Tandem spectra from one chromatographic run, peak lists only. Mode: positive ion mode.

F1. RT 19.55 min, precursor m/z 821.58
164.14, 8%
226.95, 13%
229.05, 8%
261.13, 8%
270.99, 7%
294.95, 9%
301.22, 8%
320.88, 9%
430.92, 13%
441.31, 10%
461.32, 7%
519.37, 8%
591.51, 8%
636.11, 8%
681.38, 8%
685.44, 19%
702.85, 8%
708.37, 7%
783.01, 8%
818.52, 8%
819.61, 9%
821.60, 100%

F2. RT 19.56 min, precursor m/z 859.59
138.45, 6%
152.41, 7%
158.97, 9%
226.68, 6%
226.95, 16%
242.91, 6%
268.00, 7%
337.14, 6%
351.09, 7%
439.27, 7%
440.94, 7%
441.30, 100%
441.75, 6%
442.30, 31%
443.30, 7%
444.31, 7%
566.89, 11%
654.54, 6%
817.09, 6%
856.17, 6%
859.52, 6%
859.58, 6%

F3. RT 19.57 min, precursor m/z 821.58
122.09, 7%
135.00, 8%
154.15, 7%
161.10, 10%
226.95, 14%
232.98, 7%
261.13, 8%
315.19, 8%
330.26, 7%
362.91, 7%
386.24, 8%
427.27, 8%
441.29, 11%
442.30, 10%
465.22, 8%
507.14, 11%
516.35, 8%
640.52, 7%
685.43, 11%
686.43, 8%
713.90, 7%
821.59, 100%

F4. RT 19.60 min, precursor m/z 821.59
119.42, 5%
157.04, 5%
168.05, 6%
226.94, 9%
278.07, 5%
337.26, 5%
347.29, 5%
367.29, 5%
430.90, 8%
454.18, 5%
566.92, 6%
631.49, 7%
651.44, 7%
672.63, 6%
678.09, 5%
685.44, 6%
686.42, 7%
746.50, 5%
755.41, 5%
785.54, 5%
787.50, 6%
821.59, 100%

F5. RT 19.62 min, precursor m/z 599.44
132.46, 10%
173.07, 9%
226.94, 18%
279.98, 8%
329.24, 9%
330.24, 8%
347.23, 8%
367.71, 9%
399.30, 8%
405.26, 11%
430.80, 9%
498.90, 16%
512.09, 10%
534.32, 8%
566.88, 13%
581.59, 9%
596.27, 9%
596.61, 12%
596.89, 8%
597.40, 11%
599.45, 100%
599.50, 8%

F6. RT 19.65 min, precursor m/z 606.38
129.99, 10%
200.95, 6%
226.95, 9%
245.03, 6%
251.01, 8%
265.96, 10%
312.78, 6%
362.93, 9%
401.93, 10%
404.29, 7%
404.91, 7%
430.90, 7%
435.30, 6%
530.46, 6%
581.36, 6%
603.40, 15%
603.42, 17%
603.50, 12%
604.06, 6%
604.41, 9%
604.50, 9%
606.39, 100%

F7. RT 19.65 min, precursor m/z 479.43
101.20, 9%
109.06, 8%
142.60, 8%
152.19, 7%
198.08, 8%
215.08, 8%
225.14, 10%
321.32, 27%
335.30, 8%
381.30, 11%
411.12, 7%
413.14, 8%
421.35, 17%
422.36, 15%
437.29, 7%
441.29, 100%
461.33, 8%
461.42, 37%
462.43, 13%
477.31, 10%
477.43, 12%
479.44, 47%

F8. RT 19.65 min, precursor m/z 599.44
158.97, 5%
173.08, 6%
196.35, 5%
226.95, 9%
243.95, 6%
326.06, 4%
327.89, 5%
329.25, 8%
357.15, 4%
381.29, 4%
399.28, 4%
409.30, 5%
430.91, 8%
441.30, 6%
473.24, 5%
517.90, 5%
563.37, 5%
566.88, 6%
596.71, 5%
597.39, 5%
597.48, 5%
599.45, 100%

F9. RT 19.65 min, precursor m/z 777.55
97.09, 7%
118.12, 6%
158.97, 7%
181.18, 8%
186.12, 7%
226.95, 23%
261.13, 7%
313.27, 8%
333.94, 7%
357.14, 7%
362.92, 16%
365.20, 8%
381.30, 7%
426.17, 6%
497.31, 8%
515.45, 6%
533.98, 6%
639.49, 18%
640.50, 17%
640.58, 7%
770.87, 7%
777.56, 100%

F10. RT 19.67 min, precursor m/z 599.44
97.34, 7%
197.99, 6%
205.12, 6%
226.95, 17%
274.01, 6%
283.26, 6%
311.28, 7%
326.85, 6%
329.24, 8%
330.24, 6%
362.93, 11%
428.21, 6%
430.91, 8%
431.91, 6%
498.17, 7%
535.33, 7%
535.43, 7%
537.92, 6%
557.32, 7%
596.37, 7%
596.51, 6%
599.44, 100%

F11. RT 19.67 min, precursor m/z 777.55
97.10, 7%
118.12, 11%
217.10, 6%
226.95, 20%
239.23, 7%
269.06, 6%
274.15, 8%
294.94, 8%
337.14, 9%
352.14, 6%
382.29, 7%
430.91, 6%
439.16, 7%
452.50, 7%
497.31, 10%
505.33, 6%
521.30, 6%
535.18, 6%
639.49, 28%
640.50, 11%
641.48, 7%
777.56, 100%

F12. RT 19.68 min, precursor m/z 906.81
116.13, 12%
158.96, 26%
226.95, 100%
250.18, 12%
294.94, 13%
362.92, 26%
363.93, 10%
411.12, 10%
430.90, 25%
442.29, 11%
498.90, 11%
504.10, 11%
553.26, 11%
567.26, 12%
634.88, 17%
635.88, 12%
671.54, 12%
702.86, 13%
702.88, 14%
770.86, 20%
773.91, 12%
906.81, 14%

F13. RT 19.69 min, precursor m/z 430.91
86.76, 9%
103.83, 8%
116.01, 6%
121.07, 7%
127.31, 7%
135.04, 8%
146.52, 8%
158.96, 12%
177.11, 6%
213.74, 6%
226.95, 100%
227.08, 8%
227.97, 7%
294.94, 11%
297.98, 10%
354.27, 8%
362.90, 10%
365.16, 6%
428.24, 8%
429.23, 7%
429.30, 7%
431.29, 9%

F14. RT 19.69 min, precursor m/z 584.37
75.67, 5%
134.07, 7%
158.96, 9%
210.12, 7%
226.95, 17%
227.08, 5%
227.95, 6%
243.94, 5%
306.14, 6%
306.90, 6%
311.92, 5%
327.22, 5%
362.93, 6%
447.08, 5%
451.28, 6%
514.86, 5%
525.29, 6%
538.26, 5%
581.45, 5%
582.77, 6%
584.38, 100%
584.66, 6%

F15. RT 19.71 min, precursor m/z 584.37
120.18, 6%
158.97, 12%
177.12, 5%
226.95, 16%
242.92, 5%
245.08, 5%
261.13, 5%
292.54, 5%
292.96, 5%
310.92, 5%
311.93, 5%
315.96, 5%
330.06, 5%
362.93, 7%
427.27, 4%
545.47, 7%
581.36, 5%
581.42, 5%
581.90, 8%
582.41, 9%
584.26, 5%
584.38, 100%

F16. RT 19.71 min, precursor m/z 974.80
93.01, 11%
197.98, 10%
225.17, 10%
226.95, 100%
238.98, 11%
243.93, 11%
294.94, 15%
315.23, 11%
362.92, 25%
363.92, 12%
364.92, 10%
381.30, 15%
401.97, 10%
430.91, 28%
447.91, 16%
559.52, 21%
588.94, 10%
639.49, 11%
685.44, 15%
702.87, 11%
702.92, 10%
838.84, 12%

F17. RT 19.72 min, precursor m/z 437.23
99.73, 14%
108.11, 14%
184.22, 13%
184.89, 15%
200.95, 12%
217.11, 15%
233.91, 13%
244.13, 13%
251.99, 15%
263.18, 12%
283.28, 14%
301.13, 16%
305.12, 12%
315.16, 12%
357.36, 24%
361.46, 13%
368.22, 14%
371.17, 35%
421.39, 16%
435.35, 13%
437.23, 100%
437.40, 15%

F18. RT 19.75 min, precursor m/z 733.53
122.56, 12%
217.41, 12%
226.96, 35%
236.15, 10%
243.94, 12%
265.97, 33%
294.94, 12%
315.23, 12%
362.93, 15%
412.11, 12%
430.91, 10%
474.38, 25%
474.53, 12%
476.26, 10%
498.38, 19%
498.90, 17%
562.36, 12%
584.40, 11%
730.54, 10%
733.40, 10%
733.54, 100%
733.63, 10%

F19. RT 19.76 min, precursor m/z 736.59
98.55, 12%
139.34, 11%
158.96, 13%
182.97, 12%
195.61, 12%
224.31, 11%
226.24, 12%
226.95, 45%
236.15, 13%
357.15, 12%
362.93, 16%
474.38, 47%
475.39, 11%
480.37, 16%
498.39, 14%
499.38, 16%
562.88, 12%
733.54, 100%
734.55, 53%
736.52, 22%
736.61, 89%
736.96, 12%

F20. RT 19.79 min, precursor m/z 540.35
76.94, 10%
129.99, 17%
176.13, 7%
243.18, 9%
243.94, 9%
265.96, 8%
289.02, 10%
294.95, 7%
308.89, 8%
372.18, 8%
401.93, 8%
403.05, 11%
441.30, 17%
442.31, 27%
470.26, 8%
472.88, 8%
504.32, 7%
509.19, 8%
537.36, 10%
537.68, 9%
538.39, 9%
540.35, 100%

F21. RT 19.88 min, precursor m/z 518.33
181.10, 7%
192.35, 6%
226.95, 7%
228.95, 7%
253.13, 6%
256.64, 7%
325.03, 7%
332.30, 7%
368.93, 6%
395.73, 6%
430.91, 8%
451.39, 8%
462.42, 7%
483.37, 6%
493.32, 7%
499.46, 8%
507.86, 10%
515.35, 7%
515.44, 9%
515.87, 6%
516.35, 19%
518.34, 100%

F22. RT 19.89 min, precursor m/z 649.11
53.33, 16%
123.31, 11%
158.96, 21%
206.12, 12%
226.95, 22%
242.92, 22%
294.94, 11%
357.18, 12%
371.16, 12%
385.18, 12%
425.14, 12%
447.89, 13%
545.32, 12%
604.44, 12%
619.88, 14%
623.05, 12%
646.93, 15%
647.13, 14%
647.45, 28%
647.48, 22%
649.12, 100%
649.42, 17%

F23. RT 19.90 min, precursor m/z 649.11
158.96, 9%
226.94, 8%
242.91, 5%
294.93, 5%
329.23, 5%
336.93, 5%
362.92, 13%
379.97, 5%
430.90, 9%
465.21, 5%
515.92, 5%
530.84, 5%
552.31, 5%
552.91, 6%
576.79, 6%
612.18, 6%
612.39, 5%
645.48, 10%
646.49, 13%
647.43, 11%
647.56, 5%
649.11, 100%

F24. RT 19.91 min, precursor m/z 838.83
51.33, 11%
55.57, 11%
67.92, 9%
132.12, 10%
147.78, 10%
158.96, 25%
173.08, 62%
175.12, 19%
226.95, 100%
294.93, 19%
295.02, 9%
362.92, 18%
430.91, 36%
447.91, 9%
469.93, 10%
566.88, 36%
634.88, 13%
702.85, 12%
704.86, 12%
770.82, 11%
838.56, 12%
838.85, 12%

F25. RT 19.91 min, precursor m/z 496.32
105.85, 6%
130.73, 6%
135.59, 6%
158.96, 37%
226.95, 72%
227.14, 6%
239.14, 5%
240.35, 6%
254.13, 6%
260.79, 5%
358.30, 8%
362.92, 28%
372.21, 5%
373.20, 6%
425.13, 7%
430.92, 9%
485.83, 7%
493.92, 7%
494.34, 6%
494.57, 8%
494.81, 5%
496.32, 100%

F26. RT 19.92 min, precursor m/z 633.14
82.73, 1%
158.96, 4%
225.06, 1%
226.95, 12%
294.94, 2%
362.93, 14%
363.94, 1%
371.10, 2%
373.09, 2%
430.91, 11%
431.92, 2%
498.90, 4%
566.88, 2%
629.67, 1%
630.18, 1%
630.87, 1%
631.11, 1%
631.43, 5%
631.50, 1%
633.15, 100%
633.42, 1%
633.50, 1%

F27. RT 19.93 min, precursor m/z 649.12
59.50, 10%
95.35, 10%
107.97, 7%
129.99, 10%
136.87, 9%
226.88, 9%
294.93, 8%
357.14, 8%
362.92, 9%
399.17, 8%
437.60, 8%
497.84, 9%
508.66, 8%
585.38, 8%
616.39, 8%
645.50, 17%
646.50, 23%
646.55, 8%
647.43, 11%
647.56, 9%
649.12, 100%
649.46, 9%

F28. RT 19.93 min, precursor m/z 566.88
50.43, 9%
52.46, 10%
65.83, 9%
121.88, 11%
158.96, 36%
166.13, 9%
217.11, 11%
226.95, 100%
247.14, 9%
262.29, 9%
294.94, 27%
316.95, 9%
320.21, 11%
362.93, 74%
363.93, 15%
369.08, 10%
430.91, 37%
431.91, 14%
470.91, 9%
532.83, 10%
564.36, 9%
566.89, 13%

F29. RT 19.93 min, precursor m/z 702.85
49.30, 8%
64.75, 8%
109.91, 8%
121.19, 8%
121.38, 8%
158.96, 35%
176.43, 9%
208.94, 8%
226.91, 8%
226.95, 100%
227.03, 8%
290.85, 9%
294.94, 17%
303.27, 8%
346.37, 8%
362.92, 23%
430.91, 94%
498.91, 36%
499.90, 14%
566.88, 17%
633.14, 25%
702.86, 11%

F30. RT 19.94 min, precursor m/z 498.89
80.57, 5%
122.32, 5%
158.96, 17%
161.48, 5%
225.30, 5%
226.84, 5%
226.88, 5%
226.95, 100%
226.99, 5%
227.95, 10%
295.93, 5%
304.05, 5%
320.88, 6%
362.92, 11%
430.91, 19%
495.79, 7%
496.32, 55%
496.44, 6%
496.83, 29%
497.25, 9%
497.30, 10%
497.33, 14%

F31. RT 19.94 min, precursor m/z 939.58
107.40, 9%
128.76, 10%
146.98, 10%
180.91, 10%
226.95, 39%
227.95, 10%
301.21, 8%
342.86, 9%
362.92, 18%
368.46, 9%
368.93, 9%
398.41, 9%
430.91, 47%
436.95, 8%
441.15, 11%
455.26, 10%
521.48, 12%
526.82, 10%
574.84, 9%
661.40, 10%
876.07, 8%
939.59, 100%

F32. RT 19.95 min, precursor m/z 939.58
129.98, 6%
158.97, 7%
226.95, 32%
279.17, 6%
301.17, 7%
362.93, 13%
430.92, 15%
432.99, 7%
475.15, 6%
498.89, 6%
527.23, 6%
566.89, 7%
567.89, 8%
627.85, 6%
634.87, 8%
673.71, 7%
804.57, 6%
907.80, 7%
937.57, 7%
937.62, 8%
937.77, 7%
939.59, 100%

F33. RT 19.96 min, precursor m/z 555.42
200.95, 13%
216.93, 11%
217.10, 9%
226.95, 22%
270.98, 9%
276.41, 11%
284.26, 10%
353.04, 8%
356.24, 9%
366.90, 15%
413.35, 10%
420.90, 12%
430.92, 11%
487.39, 9%
516.28, 9%
518.10, 10%
534.06, 10%
543.37, 10%
552.45, 9%
553.47, 10%
555.33, 10%
555.42, 100%

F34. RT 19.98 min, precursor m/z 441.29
154.74, 8%
156.91, 6%
158.96, 8%
279.00, 6%
291.37, 5%
304.96, 5%
305.15, 6%
357.15, 6%
360.11, 6%
365.03, 5%
371.09, 5%
371.15, 23%
372.17, 5%
377.58, 6%
392.23, 10%
438.24, 10%
439.15, 9%
439.31, 9%
439.40, 6%
441.04, 7%
441.29, 100%
441.38, 7%

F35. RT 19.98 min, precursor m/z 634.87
77.33, 11%
146.13, 14%
158.96, 52%
172.98, 10%
173.08, 13%
226.95, 100%
227.95, 13%
245.46, 11%
294.94, 22%
296.94, 11%
342.13, 11%
343.14, 10%
345.78, 10%
362.92, 92%
430.91, 74%
459.39, 11%
498.90, 21%
566.88, 14%
631.44, 25%
632.11, 18%
633.14, 63%
635.15, 31%

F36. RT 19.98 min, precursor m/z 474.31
120.28, 10%
173.08, 8%
221.13, 8%
226.95, 8%
242.92, 8%
276.15, 9%
320.52, 9%
322.24, 9%
342.24, 9%
351.28, 9%
351.70, 10%
408.70, 8%
421.24, 10%
431.10, 10%
431.27, 10%
459.32, 12%
463.31, 11%
471.33, 17%
472.08, 8%
472.11, 10%
472.31, 11%
474.31, 100%

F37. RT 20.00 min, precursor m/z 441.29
152.72, 6%
161.75, 6%
245.22, 6%
306.89, 9%
352.67, 6%
359.15, 6%
371.16, 28%
372.16, 6%
390.17, 7%
421.36, 6%
430.51, 6%
435.09, 7%
438.24, 8%
438.29, 6%
438.43, 11%
439.14, 10%
439.24, 9%
439.31, 11%
440.96, 8%
441.01, 7%
441.29, 100%
441.44, 7%

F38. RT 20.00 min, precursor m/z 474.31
158.02, 5%
222.57, 7%
226.94, 7%
293.14, 6%
319.32, 6%
321.13, 6%
337.15, 7%
341.19, 6%
351.70, 7%
404.91, 6%
430.90, 5%
437.26, 7%
461.42, 5%
463.30, 7%
463.81, 6%
471.33, 11%
472.32, 4%
474.31, 100%

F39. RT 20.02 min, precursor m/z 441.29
62.07, 7%
138.67, 7%
147.06, 7%
178.58, 6%
192.45, 7%
295.11, 6%
302.11, 8%
315.15, 7%
341.36, 6%
371.16, 15%
371.21, 7%
371.86, 7%
373.15, 9%
389.18, 6%
391.17, 6%
422.35, 7%
438.24, 6%
439.14, 6%
439.25, 9%
439.37, 11%
441.29, 100%
441.38, 7%

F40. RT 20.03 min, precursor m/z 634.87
101.48, 12%
158.96, 72%
160.82, 10%
160.96, 20%
226.95, 100%
227.96, 15%
228.38, 12%
294.94, 13%
362.92, 76%
363.92, 17%
364.92, 15%
389.79, 10%
429.38, 14%
430.91, 88%
431.90, 16%
439.15, 11%
498.88, 20%
598.89, 11%
631.43, 18%
633.11, 15%
633.15, 17%
635.13, 15%

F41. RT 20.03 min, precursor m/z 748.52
75.91, 7%
174.08, 7%
174.94, 7%
226.95, 16%
234.11, 6%
236.15, 7%
243.12, 8%
289.14, 10%
305.24, 9%
362.92, 14%
377.39, 7%
478.84, 6%
516.98, 7%
569.46, 7%
614.99, 7%
615.50, 10%
657.50, 7%
665.04, 6%
685.42, 9%
745.54, 9%
748.45, 9%
748.52, 100%

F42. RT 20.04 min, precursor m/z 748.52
156.10, 5%
158.96, 9%
174.96, 5%
197.97, 6%
225.07, 5%
226.95, 18%
242.92, 7%
291.04, 5%
316.12, 5%
337.15, 5%
362.92, 13%
392.26, 5%
426.97, 5%
451.35, 5%
566.88, 6%
615.51, 6%
616.49, 6%
685.43, 6%
744.57, 6%
745.63, 5%
748.21, 5%
748.53, 100%

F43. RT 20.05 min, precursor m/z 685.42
205.10, 10%
225.67, 11%
226.95, 30%
242.92, 16%
262.17, 9%
265.81, 9%
341.54, 12%
343.14, 10%
362.93, 17%
432.92, 9%
447.89, 10%
447.92, 9%
537.91, 18%
549.87, 9%
564.54, 9%
615.50, 13%
616.49, 12%
617.49, 10%
675.96, 10%
683.60, 9%
685.43, 100%
685.65, 10%

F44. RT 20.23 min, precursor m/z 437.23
128.92, 11%
162.95, 10%
214.92, 21%
232.54, 11%
232.93, 14%
339.88, 10%
350.89, 15%
357.36, 22%
359.88, 11%
367.34, 11%
371.18, 11%
373.14, 16%
376.40, 11%
380.38, 13%
388.14, 11%
397.18, 11%
397.26, 11%
400.07, 12%
414.43, 17%
415.16, 13%
435.63, 10%
437.24, 100%

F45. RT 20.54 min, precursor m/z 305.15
60.92, 8%
144.86, 7%
183.88, 8%
190.88, 13%
200.37, 8%
208.88, 12%
211.88, 8%
229.83, 8%
229.90, 9%
252.88, 8%
254.90, 8%
256.91, 8%
263.91, 9%
264.91, 8%
265.91, 10%
268.29, 8%
276.91, 9%
279.91, 8%
280.87, 26%
282.84, 7%
291.40, 8%
305.16, 100%

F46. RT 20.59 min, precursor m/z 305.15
81.85, 7%
116.56, 8%
144.00, 9%
157.57, 8%
167.99, 7%
180.88, 11%
181.58, 7%
188.93, 7%
191.89, 6%
235.33, 8%
236.89, 7%
243.92, 8%
245.89, 8%
248.57, 7%
251.88, 8%
257.92, 7%
262.86, 7%
263.91, 13%
264.91, 11%
276.87, 7%
280.87, 14%
305.15, 100%

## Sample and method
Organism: Peltigera hymenina (lichen)
MS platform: maXis
Sample: method: UHPLC C18, Maxis Q-TOF, positive ESI; extract: 50:50 acetonitrile/water; material: lichen surface scrape
Data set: Peltigera sp Lichen Average Surface Scrape
